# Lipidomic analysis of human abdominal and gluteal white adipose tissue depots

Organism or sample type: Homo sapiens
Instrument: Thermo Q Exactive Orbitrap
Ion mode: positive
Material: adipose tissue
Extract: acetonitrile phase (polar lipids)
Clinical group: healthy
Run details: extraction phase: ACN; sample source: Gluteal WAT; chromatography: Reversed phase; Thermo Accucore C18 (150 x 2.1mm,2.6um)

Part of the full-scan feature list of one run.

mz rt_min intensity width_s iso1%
768.5548 9.15 1.6e6 16 48
924.2714 9.20 3.8e6 11 86
836.5446 9.29 2.2e6 13 51
904.5917 9.37 2.8e7 11 53
744.5546 9.37 1.2e7 13 44
909.5467 9.37 6.5e6 13 52
627.5354 9.37 5.9e6 11 41
887.5654 9.37 5.2e6 11 54
832.5857 9.37 3.8e6 13 55
931.5287 9.37 2.2e6 13 54
770.5700 9.37 2.1e6 16 43
778.5366 9.37 1.8e6 13 40
766.5358 9.37 1.5e6 11 46
544.4581 9.42 1.3e7 14 35
828.5520 9.42 1.8e6 14 51
355.2844 9.42 9.4e5 19 22
806.5701 9.46 1.4e7 16 52
549.4134 9.46 9.2e6 16 33
572.4892 9.46 4.3e6 14 36
565.3873 9.46 2.7e6 16 32
569.3820 9.46 1.3e6 14 37
547.4003 9.46 1.3e6 11 38
762.5288 9.51 4.9e6 14 45
790.5757 9.51 2.0e6 19 48
700.2353 9.51 2.0e6 11 65
784.5114 9.51 8.4e5 14 43
764.5602 9.56 6.6e6 16 50
812.5443 9.60 4.5e6 11 46
838.5597 9.60 1.1e6 14 50
834.5260 9.60 7.8e5 14 54
536.1663 9.65 7.5e6 14 50
808.5847 9.74 4.6e7 16 51
830.5667 9.74 7.3e6 16 54
764.5231 9.74 1.5e6 13 44
752.5586 9.74 8.8e5 14 -
793.5930 9.74 7.8e5 14 -
703.5756 9.78 2.5e8 16 43
782.5695 9.78 2.1e8 13 49
732.5542 9.78 1.7e8 16 46
804.5511 9.78 2.9e7 16 49
788.5432 9.78 2.8e7 11 49
706.5384 9.78 2.7e7 13 41
754.5360 9.78 2.1e7 16 44
738.6469 9.78 1.7e7 13 44
740.5590 9.78 7.3e6 19 44
810.5267 9.78 4.4e6 11 49
728.5201 9.78 4.0e6 16 46
793.5447 9.78 2.4e6 13 43
820.5247 9.78 2.3e6 13 48
872.5384 9.78 2.2e6 16 53
765.0547 9.78 2.1e6 11 -
770.5105 9.78 1.6e6 16 45
811.5929 9.78 1.3e6 16 16
729.5688 9.78 1.3e6 19 -
779.5439 9.78 1.3e6 13 101
832.5082 9.78 1.1e6 11 48
726.0584 9.78 1.0e6 11 -
792.5500 9.78 9.7e5 27 76
742.5335 9.78 8.8e5 11 -
754.0604 9.78 8.2e5 8 -
755.0377 9.78 6.7e5 11 -
725.5573 9.83 4.1e7 16 44
760.6284 9.83 3.0e6 13 36
748.5278 9.83 1.8e6 13 44
703.5117 9.83 1.7e6 16 42
834.6009 9.83 1.7e6 24 49
740.0460 9.83 1.5e6 11 59
782.4942 9.83 1.2e6 16 -
703.5243 9.83 1.0e6 13 47
737.6408 9.83 7.8e5 13 -
703.6578 9.83 6.3e5 11 -
722.5125 9.87 3.9e6 11 56
906.6069 9.87 6.7e5 11 -
766.0592 9.91 9.7e5 19 34
806.5663 9.96 2.1e7 16 51
729.5919 9.96 5.9e6 16 49
816.5908 9.96 1.5e6 13 50
728.5615 9.96 1.4e6 18 -
536.5041 9.96 1.4e6 11 27
751.5728 9.96 1.0e6 13 41
558.4867 9.96 8.4e5 11 -
784.5844 10.00 1.7e8 16 48
790.5746 10.00 6.5e6 13 51
874.5545 10.00 2.4e6 19 45
822.5412 10.00 1.3e6 11 45
753.0549 10.00 1.2e6 13 86
812.5546 10.00 8.2e5 13 68
754.5719 10.00 8.0e5 32 56
758.5706 10.05 6.3e8 13 47
780.5512 10.05 8.2e7 16 47
848.5388 10.05 8.5e6 16 48
781.0528 10.05 6.7e6 13 18
796.5246 10.05 5.1e6 13 44
766.5376 10.05 4.7e6 13 64
793.5586 10.05 3.4e6 13 97
769.5602 10.05 3.3e6 13 82
865.5292 10.05 2.0e6 16 51
716.5226 10.05 1.2e6 11 -
838.5594 10.05 1.2e6 13 51
838.5096 10.05 1.1e6 16 70
724.5274 10.05 6.8e5 27 -
768.0470 10.05 6.7e5 16 -
740.5243 10.09 1.0e7 13 50
814.5589 10.09 6.0e6 11 46
690.5079 10.09 1.4e6 13 36
698.5117 10.09 1.3e6 13 49
758.6632 10.09 1.2e6 16 -
836.5428 10.09 1.2e6 13 31
916.5279 10.09 1.1e6 16 67
762.5055 10.09 1.0e6 11 42
522.5981 10.09 6.5e5 19 36
998.2887 10.18 3.4e6 11 96
717.5910 10.18 2.0e6 16 49
730.5738 10.27 6.6e5 13 49
764.5200 10.27 6.4e5 16 42
810.5999 10.32 1.2e7 19 46
742.5401 10.32 4.9e6 29 52
774.5436 10.32 1.9e6 13 43
832.5825 10.32 1.7e6 19 47
792.5901 10.36 2.9e7 16 51
716.5237 10.36 7.2e6 13 43
748.5288 10.36 6.1e6 13 52
814.5719 10.36 4.6e6 16 -
738.5058 10.36 1.1e6 11 38
770.5103 10.36 9.3e5 11 44
509.5047 10.36 7.7e5 13 36
753.6146 10.40 1.4e8 13 45
766.5750 10.40 1.1e8 16 50
775.5954 10.40 2.0e7 13 43
788.5566 10.40 1.8e7 16 49
705.5915 10.40 9.0e6 16 44
752.6085 10.40 8.8e6 16 -
843.5830 10.40 2.2e6 13 43
727.5730 10.40 1.6e6 16 41
818.6046 10.40 1.3e6 32 51
856.5436 10.40 9.5e5 13 64
804.5284 10.40 6.7e5 11 -
791.0805 10.40 6.3e5 11 43
774.5904 10.45 2.1e6 16 -
429.3735 10.45 7.6e5 13 33
716.5598 10.49 2.1e7 19 44
746.5709 10.49 1.3e7 16 49
690.5441 10.49 4.9e6 16 44
738.5421 10.49 3.1e6 19 42
840.5751 10.49 1.5e6 13 51
712.5267 10.49 8.8e5 16 42
720.5549 10.54 7.0e6 16 48
796.5842 10.54 2.8e6 13 52
490.4263 10.54 2.0e6 16 28
768.5544 10.54 1.7e6 24 56
794.6051 10.58 2.2e7 16 50
717.5920 10.58 3.3e6 16 44
816.5875 10.58 3.2e6 16 51
798.5999 10.63 1.4e6 27 49
820.6208 10.63 7.2e5 21 58
774.2532 10.67 1.1e6 11 79
742.5752 10.72 2.2e8 13 46
768.5898 10.72 6.8e7 19 48
764.5560 10.72 3.4e7 13 48
750.5434 10.72 2.9e7 13 46
772.5268 10.72 3.2e6 16 51
692.5591 10.72 1.6e6 16 38
832.5440 10.72 1.5e6 16 47
780.5258 10.72 1.1e6 11 -
711.5679 10.72 1.0e6 11 40
794.5094 10.72 9.4e5 16 46
663.4546 10.76 1.6e8 13 46
680.4808 10.76 1.1e8 13 46
724.5283 10.76 8.0e7 11 46
790.5609 10.76 3.0e7 13 49
772.5842 10.76 9.3e6 19 53
746.5099 10.76 9.1e6 13 44
718.5740 10.76 5.7e6 21 46
723.5110 10.76 4.7e6 13 -
572.4889 10.76 2.5e6 13 44
768.4944 10.76 2.1e6 13 55
577.4443 10.76 1.4e6 24 35
794.5673 10.76 1.3e6 35 -
742.6450 10.76 1.2e6 18 46
776.5584 10.76 1.1e6 16 73
736.5442 10.76 9.7e5 16 53
708.5123 10.80 4.0e7 16 50
685.4360 10.80 3.4e7 16 46
701.4102 10.80 8.5e6 16 48
694.4965 10.80 4.2e6 16 48
812.5415 10.80 4.2e6 16 49
780.5902 10.80 3.5e6 19 51
674.5126 10.80 2.6e6 13 41
726.4638 10.80 1.8e6 16 43
834.5231 10.80 1.1e6 16 67
836.4790 10.80 6.4e5 13 45
610.1851 10.85 1.6e7 13 58
834.6008 10.85 5.4e6 13 51
856.5840 10.85 7.8e5 13 48
770.6051 10.89 3.4e7 19 46
726.5437 10.98 1.4e7 14 44
748.5253 10.98 1.9e6 14 46
770.5107 10.98 7.0e5 11 -
744.5903 11.03 5.2e7 16 44
700.5283 11.03 4.6e7 13 43
722.5102 11.03 6.6e6 13 -
812.4786 11.03 7.0e5 11 -
778.5716 11.07 1.0e6 19 53
756.5911 11.12 5.7e6 16 48
824.5582 11.12 9.5e5 11 52
760.5863 11.16 4.7e8 16 47
782.5673 11.16 6.8e7 16 48
850.5545 11.16 8.4e6 16 46
783.0690 11.16 4.7e6 13 21
798.5407 11.16 3.7e6 16 50
738.5443 11.16 3.5e6 13 49
796.6201 11.16 3.2e6 16 50
1072.3088 11.16 2.4e6 11 105
771.5755 11.16 2.2e6 13 111
795.5734 11.16 2.1e6 16 99
867.5454 11.16 1.7e6 16 47
792.5541 11.16 1.6e6 11 54
730.5751 11.16 1.6e6 19 40
840.5259 11.16 1.1e6 16 59
918.5421 11.16 1.0e6 19 43
760.6432 11.21 1.5e6 16 53
704.5579 11.21 1.0e6 13 45
810.6008 11.25 7.8e7 16 52
734.5709 11.25 5.7e7 19 44
832.5828 11.25 1.1e7 16 51
836.6158 11.25 2.8e6 32 52
807.5751 11.25 1.8e6 16 81
900.5711 11.25 1.1e6 16 49
770.0610 11.25 1.0e6 16 -
824.5369 11.25 8.8e5 11 -
848.5580 11.25 6.5e5 16 51
537.3956 11.29 8.0e6 16 37
756.5529 11.29 7.2e6 19 45
532.4403 11.29 5.9e6 13 33
752.5598 11.29 3.2e6 13 29
515.4135 11.29 2.4e6 13 -
553.3699 11.29 1.4e6 13 35
560.4717 11.29 1.2e6 16 40
772.5231 11.29 7.5e5 16 -
726.5445 11.34 1.1e7 13 -
560.5021 11.34 2.3e6 13 37
538.5202 11.34 2.2e6 13 41
748.5258 11.34 1.7e6 13 44
520.5095 11.34 9.1e5 13 43
970.7371 11.34 7.2e5 21 64
758.6014 11.34 6.4e5 19 37
731.6076 11.38 1.8e7 16 46
744.5551 11.38 6.1e6 13 44
753.5888 11.38 2.2e6 13 44
766.5360 11.38 8.9e5 13 -
714.5451 11.43 1.8e6 16 47
718.5395 11.47 9.2e6 13 45
757.6236 11.47 7.6e6 16 46
740.5215 11.47 1.3e6 16 50
779.6060 11.47 1.2e6 13 42
786.6018 11.52 2.7e8 19 49
808.5826 11.52 4.6e7 16 48
876.5703 11.52 5.2e6 16 49
809.0838 11.52 3.0e6 13 21
824.5577 11.52 2.4e6 13 53
738.5441 11.52 2.2e6 13 48
893.5619 11.52 1.4e6 16 48
866.5396 11.52 7.3e5 19 -
944.5598 11.52 6.4e5 19 48
768.5556 11.56 3.1e7 13 48
790.5349 11.56 4.1e6 13 49
786.5426 11.56 1.5e6 16 56
812.5176 11.56 1.3e6 11 48
797.5897 11.56 1.1e6 13 73
748.5862 11.61 3.2e6 19 43
752.5599 11.74 3.5e6 16 46
744.5564 11.79 1.4e7 13 44
766.5364 11.79 2.2e6 13 46
776.5593 11.79 2.0e6 13 51
848.2723 11.79 1.0e6 13 85
788.5186 11.79 7.9e5 13 52
837.6203 11.79 7.2e5 19 -
812.6165 11.87 1.6e7 16 53
834.5983 11.87 2.0e6 16 50
816.5900 11.87 8.7e5 16 50
744.5909 11.92 5.9e7 19 47
684.2042 11.92 1.5e7 13 66
537.5364 11.92 1.1e7 13 38
794.6058 11.92 8.8e6 19 51
766.5729 11.92 7.6e6 19 46
559.5183 11.92 5.5e6 13 34
582.5942 11.92 1.8e6 13 41
774.6008 11.96 5.2e6 19 51
718.5756 12.05 1.2e7 19 45
772.6204 12.05 8.8e6 21 47
740.5582 12.05 1.4e6 21 44
1146.3277 12.10 2.1e6 13 109
728.5598 12.14 5.5e6 16 48
770.5704 12.14 2.3e6 13 44
750.5415 12.14 9.9e5 16 45
818.5936 12.14 6.7e5 21 56
679.4319 12.18 2.3e6 13 49
745.6230 12.18 1.6e6 13 -
615.4966 12.18 9.9e5 13 38
724.4905 12.18 6.6e5 13 -
752.5597 12.23 2.2e7 11 48
746.6054 12.23 1.7e7 21 44
702.5443 12.23 1.7e7 11 43
770.6060 12.23 1.5e7 21 49
774.5418 12.23 3.7e6 13 48
724.5259 12.23 2.9e6 13 45
796.6209 12.23 2.1e6 35 50
589.4810 12.23 1.5e6 13 37
796.5236 12.23 1.4e6 13 49
778.5749 12.23 1.4e6 13 45
838.6325 12.23 1.2e6 19 53
563.4656 12.23 6.3e5 13 -
758.6067 12.27 1.4e6 24 44
800.6165 12.27 1.4e6 19 53
720.5906 12.36 2.4e6 24 43
641.5126 12.36 8.6e5 11 37
636.5574 12.36 8.2e5 13 47
814.6323 12.45 2.3e6 51 49
615.4971 12.45 9.3e5 14 40
610.5415 12.45 8.5e5 14 37
624.2371 12.50 7.5e6 14 59
436.3430 12.50 1.1e6 406 -
728.5599 12.55 1.0e7 14 44
750.5418 12.55 1.9e6 14 47
772.5220 12.55 8.1e5 14 42
811.6683 12.59 7.7e6 24 52
716.5599 12.59 7.5e5 19 -
833.6509 12.64 9.0e5 22 50
968.7106 12.64 6.8e5 14 63
810.5985 12.68 8.8e6 19 50
788.6172 12.73 8.2e7 19 49
942.6956 12.73 1.8e6 11 67
878.5864 12.73 1.1e6 19 51
762.6015 12.82 5.1e6 22 47
754.5761 12.82 2.3e6 13 50
384.2081 12.82 9.3e5 481 -
922.2916 12.86 7.7e5 13 83
785.5885 12.91 8.5e5 19 -
759.6390 12.95 1.9e7 19 47
746.5715 12.95 1.1e7 13 46
781.6211 12.95 2.6e6 16 48
768.5526 12.95 2.0e6 13 43
790.5342 12.95 7.6e5 13 43
785.6543 13.00 2.1e7 19 49
807.6356 13.00 3.0e6 16 49
918.6961 13.04 9.5e5 13 61
548.5051 13.13 5.5e6 13 39
569.4343 13.13 3.3e6 13 37
553.4604 13.13 9.7e5 13 39
576.5363 13.13 9.4e5 13 37
758.2236 13.18 8.5e6 13 73
780.5916 13.18 9.8e5 13 41
772.6229 13.49 3.0e6 25 46
565.5681 13.54 1.1e7 16 40
587.5499 13.54 7.6e6 16 40
610.6259 13.54 1.8e6 16 43
638.5733 13.54 6.8e5 14 38
1108.7744 13.63 7.6e5 14 60
773.6551 13.67 4.7e6 19 48
730.5760 13.67 3.9e6 14 46
617.5128 13.67 8.6e5 13 39
612.5576 13.67 6.5e5 16 48
799.6704 13.72 5.1e6 22 51
752.5581 13.72 8.4e5 14 43
698.2566 13.76 1.0e7 13 69
813.6861 13.94 1.6e7 19 53
481.4741 13.99 7.0e5 11 34
946.7224 14.04 7.2e5 11 53
832.2415 14.31 5.4e6 14 76
827.7014 14.31 9.1e5 22 57
787.6703 14.40 5.0e7 19 51
647.4598 14.40 2.0e7 11 45
809.6516 14.40 7.0e6 16 50
835.6673 14.40 2.0e6 19 50
877.6395 14.40 8.7e5 19 56
772.2757 14.93 6.0e6 11 75
593.5995 15.07 3.3e6 13 43
615.5814 15.07 2.2e6 13 43
801.6863 15.11 9.4e6 24 51
823.6681 15.11 1.0e6 24 52
906.2615 15.29 5.3e6 13 87
815.7017 15.79 1.4e7 22 52
837.6835 15.79 1.6e6 22 52
846.2942 15.97 3.8e6 11 79
829.7176 16.15 6.7e5 40 56
980.2801 16.24 9.3e6 14 95
920.3134 16.91 2.6e6 14 88
1054.2988 17.09 1.6e7 13 102
721.5787 17.18 1.2e6 13 43
699.5969 17.18 1.1e6 16 49
994.3319 17.71 1.7e6 14 93
1128.3175 17.89 2.2e7 14 110
1068.3513 18.47 9.9e5 13 102
844.7408 18.56 8.6e5 32 61
792.7092 18.56 7.6e5 35 54
818.7249 18.60 1.1e6 24 56
823.6803 18.60 9.2e5 24 62
849.6960 18.60 7.4e5 32 57
935.7693 18.65 6.6e5 29 62
930.8144 18.65 6.4e5 24 66
